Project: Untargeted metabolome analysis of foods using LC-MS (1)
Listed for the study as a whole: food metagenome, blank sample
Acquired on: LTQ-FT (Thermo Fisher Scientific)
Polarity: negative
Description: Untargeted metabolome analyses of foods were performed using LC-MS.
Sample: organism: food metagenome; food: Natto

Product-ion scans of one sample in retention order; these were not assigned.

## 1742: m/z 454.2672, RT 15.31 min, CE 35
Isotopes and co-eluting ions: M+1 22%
308.245	100
242.147	45
436.337	38
224.119	19
290.254	19
198.177	8
206.164	5
393.232	5
437.252	4
423.291	4
180.105	4
410.346	4
435.477	3
409.289	3

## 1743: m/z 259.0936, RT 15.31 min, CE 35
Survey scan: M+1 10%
181.014	100
130.025	28
241.118	21
127.998	17
215.221	8
240.233	4
87.905	3
197.179	2

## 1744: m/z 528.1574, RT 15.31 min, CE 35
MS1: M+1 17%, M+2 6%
510.297	100
483.370	83
484.271	81
509.242	66
430.371	40
511.319	33
366.385	30
399.413	28
186.029	22
413.340	21
412.148	16
467.333	13
465.538	11
340.929	11

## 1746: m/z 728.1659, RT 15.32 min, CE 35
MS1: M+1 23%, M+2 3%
564.017	100
359.869	48
668.107	26
710.441	21
383.265	21
521.902	17
709.361	17
566.124	16
683.507	14
251.989	13
402.095	9
240.069	8
684.494	8
431.503	7

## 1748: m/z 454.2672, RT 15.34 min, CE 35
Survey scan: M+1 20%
308.278	100
242.185	44
436.326	37
224.182	19
290.256	13
198.188	9
206.150	7
435.208	6
423.283	4
393.379	4
410.314	4
437.304	4
180.163	3
409.056	3

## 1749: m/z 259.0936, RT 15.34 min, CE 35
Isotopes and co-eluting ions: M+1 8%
181.002	100
130.033	30
241.069	17
128.021	15
215.157	7
87.952	2
146.074	2

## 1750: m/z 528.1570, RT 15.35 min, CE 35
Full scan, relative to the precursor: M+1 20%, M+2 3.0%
510.304	100
509.317	84
430.233	68
484.369	65
483.387	65
399.386	37
366.376	26
413.338	21
511.416	21
468.303	20
412.311	18
467.345	18
497.447	14
185.869	13

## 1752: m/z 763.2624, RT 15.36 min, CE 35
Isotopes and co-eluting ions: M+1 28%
745.273	100
545.412	49
727.277	26
732.133	23
744.369	22
442.995	21
503.060	16
479.226	14
615.350	13
648.452	12
701.551	12
718.511	11
719.424	9
691.501	8

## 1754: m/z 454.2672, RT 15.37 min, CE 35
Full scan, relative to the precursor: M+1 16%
308.213	100
242.181	43
436.329	40
290.277	20
224.101	19
198.063	12
206.150	8
435.298	6
180.105	6
423.324	6
410.351	5
393.361	5
409.392	4
195.208	3

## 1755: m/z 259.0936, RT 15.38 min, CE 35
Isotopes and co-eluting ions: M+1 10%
181.103	100
130.052	22
241.008	19
128.019	14
215.239	5
197.077	3
87.950	2

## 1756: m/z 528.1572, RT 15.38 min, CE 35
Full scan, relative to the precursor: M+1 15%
510.277	100
509.244	77
483.322	62
430.299	53
484.302	52
399.277	49
366.348	22
185.873	22
468.204	19
467.292	17
511.346	15
492.165	13
413.312	12
412.420	8

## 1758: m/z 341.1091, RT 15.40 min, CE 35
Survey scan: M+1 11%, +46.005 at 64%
226.074	100
297.104	75
323.311	74
203.064	58
255.241	47
182.157	35
204.068	26
220.998	26
171.153	24
296.136	20
213.135	20
310.150	20
266.277	20
224.218	19

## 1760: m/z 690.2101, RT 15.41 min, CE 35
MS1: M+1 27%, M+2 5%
503.026	100
646.081	79
442.932	60
383.276	57
341.079	53
412.785	19
671.325	18
672.408	11
485.056	9
323.060	3
473.061	3
221.104	3
527.193	2
628.317	2

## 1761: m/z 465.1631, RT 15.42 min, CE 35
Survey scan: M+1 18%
447.190	100
421.325	15
318.210	3

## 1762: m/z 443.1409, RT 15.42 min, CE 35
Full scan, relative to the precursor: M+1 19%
412.290	100
413.380	15
355.279	13
424.360	5
398.247	4
425.191	3
171.074	3
201.155	3
380.313	2
240.240	2

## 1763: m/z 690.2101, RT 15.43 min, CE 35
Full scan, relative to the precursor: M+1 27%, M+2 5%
674.337	100
559.299	19
673.324	17
657.372	16
647.288	15
648.285	14
504.121	10
577.420	8
505.196	7
630.355	6
444.008	5
413.058	4
502.988	4
675.507	3

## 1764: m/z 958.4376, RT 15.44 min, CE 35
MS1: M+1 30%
454.457	100
940.430	91
939.382	21
453.804	12
795.515	11
626.364	11
921.836	9
771.334	6
941.364	6
916.563	6
727.364	5
639.118	5
623.591	5
922.669	4

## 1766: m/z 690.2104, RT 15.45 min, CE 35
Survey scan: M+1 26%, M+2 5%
503.044	100
646.108	69
442.974	61
383.253	56
341.095	49
671.264	21
412.776	18
672.315	12
485.163	8
527.158	3
323.135	2
467.299	2

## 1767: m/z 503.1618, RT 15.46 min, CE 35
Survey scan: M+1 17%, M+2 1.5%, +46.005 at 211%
486.432	100
485.245	72
484.221	65
374.236	36
261.227	34
341.152	31
469.241	26
458.316	22
383.226	21
442.729	20
373.138	16
472.697	13
389.451	11
459.325	10

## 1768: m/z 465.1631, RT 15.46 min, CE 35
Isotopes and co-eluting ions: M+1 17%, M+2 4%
447.191	100
421.225	19
318.223	3

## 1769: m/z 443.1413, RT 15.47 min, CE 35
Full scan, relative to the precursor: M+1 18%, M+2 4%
412.296	100
413.393	16
355.327	14
424.288	5
201.091	4
398.466	3
171.011	3
380.348	3

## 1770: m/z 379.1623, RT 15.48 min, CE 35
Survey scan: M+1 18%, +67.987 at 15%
264.100	100
361.265	29
335.284	25
220.157	25
334.165	23
130.935	5
349.276	4
233.079	4
317.232	4
247.116	3
260.181	2
114.098	2

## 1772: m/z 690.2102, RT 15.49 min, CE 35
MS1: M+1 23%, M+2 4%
503.040	100
646.273	62
383.272	59
443.066	52
341.128	44
412.875	16
671.318	14
672.399	13
645.648	10
442.457	6
485.251	5
323.187	3
473.030	2

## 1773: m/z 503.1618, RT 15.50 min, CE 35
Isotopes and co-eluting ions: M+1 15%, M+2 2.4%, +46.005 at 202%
486.408	100
484.345	67
485.321	58
383.243	34
341.170	32
374.237	32
261.244	29
469.304	24
443.013	18
373.428	15
458.258	14
459.323	12
389.281	12
242.141	10

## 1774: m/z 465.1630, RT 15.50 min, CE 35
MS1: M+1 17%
447.206	100
421.234	14
318.182	2

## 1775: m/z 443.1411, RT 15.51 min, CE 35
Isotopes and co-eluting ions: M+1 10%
412.299	100
413.386	14
355.223	12
424.322	5
398.331	4
201.094	3
425.308	3
171.068	2

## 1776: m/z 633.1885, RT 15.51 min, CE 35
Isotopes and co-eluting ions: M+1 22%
615.303	100
503.130	100
242.070	95
383.279	88
614.332	85
340.971	75
443.007	74
292.107	45
389.160	20
413.037	18
224.129	16
586.977	15
339.228	14
206.071	12

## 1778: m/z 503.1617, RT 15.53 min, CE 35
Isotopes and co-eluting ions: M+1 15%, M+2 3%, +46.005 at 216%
486.358	100
484.262	69
485.192	52
340.994	36
261.164	31
469.178	25
374.268	24
383.250	22
442.879	20
458.295	18
373.133	12
459.311	12
473.271	10
242.168	9

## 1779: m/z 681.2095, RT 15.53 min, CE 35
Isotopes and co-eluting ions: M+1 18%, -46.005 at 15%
663.285	100
662.232	76
634.734	36
637.399	29
636.321	24
575.037	15
551.321	11
565.600	9
515.464	8
384.701	8
521.313	7
651.380	7
493.255	7
383.127	6

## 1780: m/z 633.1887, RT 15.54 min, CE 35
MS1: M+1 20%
615.300	100
383.254	97
614.319	96
503.045	96
442.945	95
242.102	92
341.176	68
389.169	30
292.186	29
586.943	20
485.130	19
412.797	15
224.128	13
243.163	13

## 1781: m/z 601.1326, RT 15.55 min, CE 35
583.289	100
383.176	74
258.158	37
582.285	35
557.454	31
442.930	24
340.901	21
556.385	18
584.335	13
221.117	11
570.364	8
487.428	7
484.316	7
259.248	6

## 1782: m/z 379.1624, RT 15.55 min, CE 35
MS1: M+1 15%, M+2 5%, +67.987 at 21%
264.162	100
220.171	35
361.137	35
334.179	29
335.287	25
233.060	9
131.005	6
349.278	5
146.123	4
317.258	3
292.221	3

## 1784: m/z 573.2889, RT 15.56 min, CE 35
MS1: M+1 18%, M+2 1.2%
555.267	100
511.329	5
556.285	4

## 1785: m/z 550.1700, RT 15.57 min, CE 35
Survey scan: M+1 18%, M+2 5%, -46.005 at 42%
531.241	100
532.238	81
505.345	31
504.113	31
503.160	29
506.407	16
520.226	14
346.215	10
519.291	9
258.962	9
256.204	8
488.281	8
341.115	8
533.251	7

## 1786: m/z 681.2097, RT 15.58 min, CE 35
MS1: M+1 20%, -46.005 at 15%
662.429	100
663.448	92
634.986	81
637.409	70
636.281	34
575.220	26
533.388	13
494.470	10
473.129	9
646.344	9
322.300	8
383.271	7
585.922	7
518.380	6

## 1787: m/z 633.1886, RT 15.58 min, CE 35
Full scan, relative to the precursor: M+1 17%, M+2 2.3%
383.201	100
615.350	92
503.108	88
614.299	77
242.159	75
341.003	67
443.143	59
292.218	33
389.156	27
442.359	17
586.948	17
412.928	17
339.243	14
224.146	12

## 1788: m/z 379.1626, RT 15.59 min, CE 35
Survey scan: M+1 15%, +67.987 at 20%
264.092	100
361.155	36
220.085	29
335.219	24
334.222	23
233.070	8
130.975	5
349.246	5

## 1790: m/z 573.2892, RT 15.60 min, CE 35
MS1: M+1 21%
555.326	100
511.378	4
556.272	3

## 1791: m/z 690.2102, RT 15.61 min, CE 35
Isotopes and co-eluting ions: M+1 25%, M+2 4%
646.149	100
503.039	91
672.356	83
442.939	66
340.998	55
383.224	50
673.381	43
647.232	39
504.028	24
412.801	18
628.329	12
593.455	9
660.463	7
444.178	7

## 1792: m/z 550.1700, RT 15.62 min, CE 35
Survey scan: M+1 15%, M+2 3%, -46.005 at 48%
531.276	100
532.286	70
505.251	30
504.134	26
346.106	12
506.214	12
503.174	11
519.377	11
520.289	10
540.376	9
434.191	8
421.386	7
486.298	6
541.487	6

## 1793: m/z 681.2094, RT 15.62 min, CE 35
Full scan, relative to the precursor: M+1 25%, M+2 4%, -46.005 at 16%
663.392	100
662.341	87
635.169	51
636.316	32
637.343	29
634.493	26
575.233	17
494.295	12
576.397	12
545.311	11
671.653	11
601.479	10
551.117	9
456.522	9

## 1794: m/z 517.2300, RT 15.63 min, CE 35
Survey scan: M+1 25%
499.247	100
386.181	9
368.208	7
500.386	7
469.288	6
271.146	5
487.341	4
481.271	4
473.407	2
388.251	2
482.312	2

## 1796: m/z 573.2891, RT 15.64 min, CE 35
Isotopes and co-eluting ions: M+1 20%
555.311	100
511.441	5
556.417	3
537.235	2

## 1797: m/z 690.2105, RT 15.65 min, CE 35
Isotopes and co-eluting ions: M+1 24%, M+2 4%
672.338	100
673.321	95
646.140	80
503.026	59
341.128	57
383.229	50
647.258	50
503.975	31
442.988	31
443.849	27
384.206	16
629.415	14
655.367	14
656.402	12

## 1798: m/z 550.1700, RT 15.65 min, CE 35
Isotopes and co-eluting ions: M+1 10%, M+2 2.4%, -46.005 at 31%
504.129	100
531.287	38
532.330	28
503.029	27
520.355	10
505.330	9
540.685	8
514.333	7
355.352	6
519.379	6
506.438	5
488.438	4
341.885	4
341.043	4

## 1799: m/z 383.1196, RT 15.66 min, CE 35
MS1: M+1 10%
321.140	100
221.078	30
365.224	28
235.142	27
203.118	26
178.924	22
263.088	22
112.981	19
142.973	19
339.242	18
364.153	17
160.935	14
323.198	13
140.947	11

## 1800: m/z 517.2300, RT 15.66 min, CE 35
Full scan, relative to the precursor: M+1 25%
499.234	100
386.275	7
500.254	7
469.312	7
368.240	6
481.318	4
271.176	4
487.377	4
482.333	3
253.151	2
241.087	2

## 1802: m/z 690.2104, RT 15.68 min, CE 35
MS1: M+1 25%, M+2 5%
503.135	100
646.178	88
442.976	66
672.319	62
673.350	55
341.136	47
383.173	38
647.204	21
412.790	17
504.148	11
628.410	10
384.336	8
485.000	8
585.000	7

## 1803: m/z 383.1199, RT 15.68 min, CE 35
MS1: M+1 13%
321.194	100
179.029	38
365.205	32
203.064	30
143.016	29
221.089	27
235.097	22
339.120	21
184.908	19
263.045	18
113.017	15
364.150	14
160.814	13
323.152	13

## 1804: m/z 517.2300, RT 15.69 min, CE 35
499.316	100
368.166	14
386.151	9
271.135	7
500.262	5
469.349	3
472.370	2
401.340	2
338.316	2
455.380	2
473.255	2

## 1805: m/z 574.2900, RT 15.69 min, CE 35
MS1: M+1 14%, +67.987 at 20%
555.322	100
556.324	41
511.315	2

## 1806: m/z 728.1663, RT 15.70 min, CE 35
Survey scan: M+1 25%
564.064	100
359.801	55
709.391	33
710.426	25
521.982	23
668.141	23
566.191	20
252.008	18
383.116	17
269.706	16
683.470	14
402.143	13
385.404	10
240.099	9

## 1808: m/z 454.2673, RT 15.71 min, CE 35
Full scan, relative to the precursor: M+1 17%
308.246	100
242.121	46
436.342	38
290.301	16
224.105	15
206.147	9
410.397	7
198.190	7
393.341	6
437.374	5
195.147	3
180.114	3
211.162	3
423.303	3

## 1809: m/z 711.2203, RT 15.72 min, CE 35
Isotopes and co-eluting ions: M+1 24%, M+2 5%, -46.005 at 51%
692.345	100
693.367	52
676.403	16
667.338	9
694.200	8
368.141	7
675.719	7
666.285	7
665.384	6
422.111	5
680.123	5
486.310	5
649.198	3
607.196	3

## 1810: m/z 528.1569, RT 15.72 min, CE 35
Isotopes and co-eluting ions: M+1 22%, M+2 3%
510.289	100
483.339	93
509.327	89
484.201	81
399.429	44
366.363	22
185.981	20
498.384	20
466.343	18
467.319	15
381.290	15
468.202	14
413.192	13
440.199	11

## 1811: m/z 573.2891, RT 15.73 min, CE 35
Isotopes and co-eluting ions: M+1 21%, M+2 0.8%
555.378	100
556.343	35
511.335	3

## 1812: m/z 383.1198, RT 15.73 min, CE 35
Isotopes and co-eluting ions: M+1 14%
321.138	100
202.977	35
178.924	30
143.009	28
235.075	28
221.035	28
339.181	26
365.246	25
112.950	19
364.155	16
338.204	16
263.025	15
184.938	14
161.002	13

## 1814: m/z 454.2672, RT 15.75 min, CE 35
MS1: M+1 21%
308.214	100
242.098	45
436.307	39
290.254	17
224.125	17
198.102	7
206.067	6
410.398	6
180.044	5
409.393	4
437.346	4
435.278	4
195.150	3
393.357	3

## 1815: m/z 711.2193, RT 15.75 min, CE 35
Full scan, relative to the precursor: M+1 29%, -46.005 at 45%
692.307	100
693.349	96
676.417	20
666.385	18
694.319	13
667.386	12
524.251	11
563.402	9
665.091	8
369.148	6
596.429	5
681.789	5
579.176	5
648.470	5

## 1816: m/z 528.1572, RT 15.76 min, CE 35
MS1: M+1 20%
510.275	100
509.261	99
483.323	75
484.318	64
467.193	46
366.306	38
399.435	33
468.184	22
185.993	21
413.375	19
412.338	17
382.341	14
498.532	14
430.358	12

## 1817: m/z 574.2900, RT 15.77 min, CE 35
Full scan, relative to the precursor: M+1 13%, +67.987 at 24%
555.349	100
556.340	42
511.348	3
538.277	2

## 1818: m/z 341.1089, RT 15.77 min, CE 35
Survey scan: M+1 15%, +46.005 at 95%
323.278	100
226.133	91
255.157	71
296.198	70
297.175	60
182.148	53
213.212	42
310.333	41
203.184	40
171.006	36
187.232	32
179.061	30
210.127	29
266.112	25

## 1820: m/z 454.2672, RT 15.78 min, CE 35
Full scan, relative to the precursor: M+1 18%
308.208	100
242.173	41
436.340	39
290.267	17
224.088	17
206.106	7
198.118	7
180.134	6
410.395	6
393.446	5
435.470	5
423.439	4
409.324	3
211.109	3

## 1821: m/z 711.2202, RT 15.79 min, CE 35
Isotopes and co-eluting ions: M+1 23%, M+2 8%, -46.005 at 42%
692.276	100
693.360	87
676.439	33
666.392	17
664.964	11
694.337	7
667.475	7
454.386	7
368.181	7
613.545	7
612.538	6
649.347	6
483.501	6
458.212	6

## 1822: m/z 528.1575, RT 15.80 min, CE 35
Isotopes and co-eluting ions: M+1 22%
509.326	100
510.427	99
484.317	70
483.360	52
366.280	40
399.360	34
185.945	24
467.227	22
413.353	22
468.229	22
430.414	21
511.441	17
412.213	16
466.326	13

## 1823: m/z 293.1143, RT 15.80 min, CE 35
275.110	100
164.001	17
128.020	7
249.154	6

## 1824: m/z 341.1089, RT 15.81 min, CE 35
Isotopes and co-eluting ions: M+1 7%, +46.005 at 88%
226.038	100
179.056	57
266.228	41
297.302	33
220.959	33
323.245	31
310.233	21
294.920	19
160.884	17
182.102	16
109.081	14
255.222	13
213.237	13
219.851	10

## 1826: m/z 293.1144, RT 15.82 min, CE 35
275.130	100
164.027	15
127.889	8
249.147	8

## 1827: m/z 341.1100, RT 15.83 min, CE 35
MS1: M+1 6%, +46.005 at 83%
323.242	100
255.104	80
297.257	70
178.864	55
213.060	55
171.156	42
226.186	39
296.069	38
313.301	37
279.225	25
280.909	25
203.162	20
113.046	19
248.100	19

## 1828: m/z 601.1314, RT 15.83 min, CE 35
583.348	100
383.227	65
582.344	40
341.132	25
584.436	24
258.166	21
557.494	17
556.468	15
355.152	10
443.059	9
485.303	9
565.351	9
541.262	9
571.276	8

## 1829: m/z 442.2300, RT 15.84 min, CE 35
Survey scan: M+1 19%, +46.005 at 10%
412.300	100
355.200	9
424.327	5
171.105	3
240.122	3
380.334	2
398.403	2
201.112	2

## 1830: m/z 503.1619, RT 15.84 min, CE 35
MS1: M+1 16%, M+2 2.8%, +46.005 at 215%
486.209	100
487.297	26
261.200	23
469.263	15
389.285	14
460.311	11
375.166	9
262.270	6
470.340	6
374.139	5
442.254	4
224.137	4
424.369	3
242.167	3

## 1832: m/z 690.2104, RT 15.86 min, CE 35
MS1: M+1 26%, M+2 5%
503.072	100
646.213	68
442.935	60
383.245	48
341.075	45
671.402	26
672.379	17
412.854	14
485.255	8
645.489	7
221.018	2

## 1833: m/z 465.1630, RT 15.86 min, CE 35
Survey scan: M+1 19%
447.232	100
421.243	19
318.240	3

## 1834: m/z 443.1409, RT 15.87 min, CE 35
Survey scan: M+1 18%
412.310	100
413.278	14
355.329	12
424.276	6
398.367	6
201.152	3
170.994	3
380.294	2
425.252	2
240.189	2

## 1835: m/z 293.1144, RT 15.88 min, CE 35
275.131	100
164.087	16
128.032	7
249.214	7

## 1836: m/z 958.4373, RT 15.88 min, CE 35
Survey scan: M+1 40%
454.365	100
940.337	70
860.517	21
895.783	17
922.483	13
913.547	12
827.281	11
914.488	11
896.550	10
941.185	10
453.078	10
614.237	8
921.712	7
853.822	7

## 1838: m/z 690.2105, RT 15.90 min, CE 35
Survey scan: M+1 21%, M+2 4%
503.034	100
646.136	60
442.948	60
383.231	47
340.984	45
671.366	26
672.301	20
412.820	14
645.497	9
485.166	7
628.170	4
473.055	3
323.071	3
629.064	3

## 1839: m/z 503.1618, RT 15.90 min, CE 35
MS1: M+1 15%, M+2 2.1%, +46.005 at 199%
484.320	100
486.405	88
485.236	75
341.106	44
261.165	37
374.181	31
383.266	31
458.289	27
443.129	19
373.292	18
469.281	14
412.789	13
440.296	11
473.107	11

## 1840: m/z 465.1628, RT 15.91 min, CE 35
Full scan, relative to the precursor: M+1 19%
447.258	100
421.236	15
318.196	3

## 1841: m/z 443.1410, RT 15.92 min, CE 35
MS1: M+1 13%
412.295	100
413.283	16
355.348	14
424.237	6
398.275	5
201.013	4
171.029	3
380.251	2
425.342	2

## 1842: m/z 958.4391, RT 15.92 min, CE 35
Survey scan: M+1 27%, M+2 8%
454.357	100
940.553	41
939.481	15
922.393	7
914.276	6
919.535	6
640.475	5
896.086	5
546.087	5
295.323	4
784.411	4
456.369	3
506.546	3
412.678	3

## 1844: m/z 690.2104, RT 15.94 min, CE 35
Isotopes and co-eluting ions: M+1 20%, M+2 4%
503.169	100
383.243	68
442.927	66
646.210	63
341.061	60
671.382	36
672.411	21
413.010	20
645.557	15
485.057	11
502.501	9
472.925	5
628.356	3
323.079	3

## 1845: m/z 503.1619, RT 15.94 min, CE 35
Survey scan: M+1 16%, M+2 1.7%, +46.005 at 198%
486.390	100
484.348	67
485.260	66
261.201	47
469.320	31
374.248	29
458.421	29
383.241	28
341.179	26
442.965	19
373.360	12
459.374	12
440.218	11
242.178	9

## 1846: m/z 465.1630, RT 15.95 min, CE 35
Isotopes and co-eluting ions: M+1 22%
447.211	100
421.363	12
318.115	3

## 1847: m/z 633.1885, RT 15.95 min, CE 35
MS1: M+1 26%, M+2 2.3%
615.337	100
614.370	90
242.099	89
503.123	60
383.219	60
442.964	57
341.121	48
292.212	26
389.263	20
412.791	16
224.107	13
339.302	12
596.381	12
206.086	11

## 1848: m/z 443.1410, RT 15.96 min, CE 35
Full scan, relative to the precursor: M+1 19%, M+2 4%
412.303	100
413.300	28
355.178	19
383.266	8
424.164	6
425.294	6
398.491	5
201.137	5
196.225	5
296.261	3
399.278	3
341.094	3
314.359	3
397.160	2

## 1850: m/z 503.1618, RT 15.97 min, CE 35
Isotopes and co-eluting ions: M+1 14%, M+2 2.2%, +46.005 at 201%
486.340	100
485.287	58
484.306	57
261.216	41
443.095	29
341.196	27
383.161	24
373.387	19
374.176	18
469.380	18
458.293	17
459.372	16
412.977	11
472.348	8

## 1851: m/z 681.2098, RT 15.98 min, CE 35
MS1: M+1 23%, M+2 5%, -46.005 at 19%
663.309	100
662.319	71
634.981	67
637.505	40
636.360	33
575.044	21
455.103	13
551.392	13
565.423	13
645.429	12
618.376	11
557.269	11
322.148	9
377.214	9

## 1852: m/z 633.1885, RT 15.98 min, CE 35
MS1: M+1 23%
615.331	100
242.199	79
503.135	75
614.316	66
442.936	57
340.986	56
383.166	54
292.274	27
389.235	21
586.978	15
412.879	15
339.263	14
588.430	12
224.113	10

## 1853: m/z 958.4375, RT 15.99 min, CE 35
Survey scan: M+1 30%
454.397	100
940.476	90
939.383	26
860.334	16
914.544	15
941.488	8
485.044	6
535.338	5
626.452	5
757.343	5
397.359	4
923.546	4
436.453	4
544.304	4
